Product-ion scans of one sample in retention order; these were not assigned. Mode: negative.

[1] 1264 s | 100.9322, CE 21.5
# Weak [≤ 5 %]
100.9628 / 101.0228
# Strong [20–50 %]
99.9243 / 100.9246
# Very strong [> 50 %]
100.9322

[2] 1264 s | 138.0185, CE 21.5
# Weak [≤ 5 %]
111.0074 / 119.8431
# Medium [5–20 %]
108.0203
# Very strong [> 50 %]
138.0184

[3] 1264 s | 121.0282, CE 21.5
# Weak [≤ 5 %]
71.0070
# Medium [5–20 %]
71.0111 / 94.0286
# Very strong [> 50 %]
121.0281

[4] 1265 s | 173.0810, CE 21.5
# Weak [≤ 5 %]
54.0727 / 127.1116 / 129.0546 / 145.0857
# Medium [5–20 %]
59.0123 / 71.0391 / 99.9241 / 115.9193 / 116.9272 / 129.0907 / 129.8777
# Very strong [> 50 %]
111.0801 / 173.0809

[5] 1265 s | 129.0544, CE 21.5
# Strong [20–50 %]
101.0232
# Very strong [> 50 %]
71.0787 / 85.0281 / 99.9245

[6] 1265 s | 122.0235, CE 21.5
# Weak [≤ 5 %]
63.0933
# Medium [5–20 %]
59.9541
# Strong [20–50 %]
94.0283
# Very strong [> 50 %]
122.0236

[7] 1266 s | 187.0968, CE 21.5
# Weak [≤ 5 %]
59.0123 / 99.9244 / 125.0594 / 126.0993 / 169.0865
# Medium [5–20 %]
142.8971 / 143.8976 / 158.8920 / 159.8928
# Strong [20–50 %]
125.0959
# Very strong [> 50 %]
187.0969

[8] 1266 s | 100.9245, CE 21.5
# Weak [≤ 5 %]
83.9293
# Very strong [> 50 %]
100.9246

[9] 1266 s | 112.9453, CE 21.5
# Very strong [> 50 %]
68.9942

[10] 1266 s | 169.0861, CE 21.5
# Weak [≤ 5 %]
97.0644 / 123.0798
# Medium [5–20 %]
71.0485 / 125.0591
# Strong [20–50 %]
169.0861
# Very strong [> 50 %]
125.0959

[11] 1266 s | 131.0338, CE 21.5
# Medium [5–20 %]
59.0121 / 113.0232
# Strong [20–50 %]
85.0645 / 87.0436 / 99.9243 / 131.0339
# Very strong [> 50 %]
113.9249

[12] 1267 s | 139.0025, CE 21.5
# Strong [20–50 %]
53.0195 / 60.9982 / 96.9586
# Very strong [> 50 %]
111.0073 / 139.0033

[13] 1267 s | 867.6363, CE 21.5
# Very strong [> 50 %]
180.2159 / 347.7367 / 368.3440 / 530.0892 / 556.8323 / 676.6564

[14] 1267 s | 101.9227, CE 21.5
# Very strong [> 50 %]
99.9244 / 101.9226

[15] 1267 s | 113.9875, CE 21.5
# Medium [5–20 %]
113.9876
# Strong [20–50 %]
97.9298
# Very strong [> 50 %]
68.9942 / 69.9976

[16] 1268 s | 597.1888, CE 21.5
# Medium [5–20 %]
100.9322 / 112.9842
# Strong [20–50 %]
115.9193
# Very strong [> 50 %]
158.9744

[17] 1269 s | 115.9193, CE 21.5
# Medium [5–20 %]
99.9243
# Very strong [> 50 %]
115.9194

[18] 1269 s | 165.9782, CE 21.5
# Weak [≤ 5 %]
111.9768 / 134.0058
# Very strong [> 50 %]
165.9781

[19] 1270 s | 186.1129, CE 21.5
# Weak [≤ 5 %]
112.9845 / 139.8883 / 141.9038 / 159.8059 / 169.0852
# Medium [5–20 %]
142.8968
# Strong [20–50 %]
158.8919
# Very strong [> 50 %]
125.0959 / 186.1127

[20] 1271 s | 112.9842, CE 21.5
# Medium [5–20 %]
112.9842
# Very strong [> 50 %]
68.9942

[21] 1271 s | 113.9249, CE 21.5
# Medium [5–20 %]
97.9299
# Very strong [> 50 %]
68.9942 / 69.9976 / 113.9249

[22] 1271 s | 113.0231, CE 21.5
# Very strong [> 50 %]
68.9942

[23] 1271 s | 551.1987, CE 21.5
# Medium [5–20 %]
68.9942 / 70.9761
# Very strong [> 50 %]
112.9842

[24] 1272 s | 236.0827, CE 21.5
# Medium [5–20 %]
63.0916 / 67.9552 / 89.0338 / 91.9296 / 107.9248 / 112.9845 / 115.9965 / 135.9922 / 160.8860 / 161.8937 / 202.7985
# Strong [20–50 %]
103.9187 / 174.0082 / 203.9404 / 204.9401 / 236.0827
# Very strong [> 50 %]
176.0241 / 178.0399

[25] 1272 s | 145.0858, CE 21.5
# Weak [≤ 5 %]
83.0487 / 99.9244 / 101.0595 / 116.9271
# Medium [5–20 %]
101.9322 / 116.9195
# Very strong [> 50 %]
100.9322 / 115.9194

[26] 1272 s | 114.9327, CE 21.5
# Medium [5–20 %]
68.9942 / 97.9299
# Very strong [> 50 %]
99.9243 / 114.9327

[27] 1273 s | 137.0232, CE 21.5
# Medium [5–20 %]
108.0200 / 126.9191
# Strong [20–50 %]
70.8843
# Very strong [> 50 %]
93.0331 / 137.0233

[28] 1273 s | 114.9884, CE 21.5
# Medium [5–20 %]
69.0082 / 97.9299
# Strong [20–50 %]
68.9943 / 69.0039
# Very strong [> 50 %]
99.9243

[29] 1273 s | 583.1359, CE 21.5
# Medium [5–20 %]
62.0563 / 92.0504
# Strong [20–50 %]
100.9323
# Very strong [> 50 %]
115.9193 / 144.9224

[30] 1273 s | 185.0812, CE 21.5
# Weak [≤ 5 %]
76.9920 / 97.0646 / 125.0874 / 139.8881 / 167.8632
# Medium [5–20 %]
123.0801 / 141.9038
# Strong [20–50 %]
125.0957 / 185.0811
# Very strong [> 50 %]
140.8987 / 141.0909 / 156.8938

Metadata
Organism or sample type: Solanum lycopersicum
Mass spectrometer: Thermo Q Exactive Plus Orbitrap
Study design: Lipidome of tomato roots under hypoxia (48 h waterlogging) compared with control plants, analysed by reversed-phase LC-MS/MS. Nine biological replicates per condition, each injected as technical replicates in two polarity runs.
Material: roots
Extract: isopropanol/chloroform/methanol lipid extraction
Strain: Moneymaker
Treatment: hypoxia (48 h waterlogging)
Method: C30 reversed phase, negative mode
Data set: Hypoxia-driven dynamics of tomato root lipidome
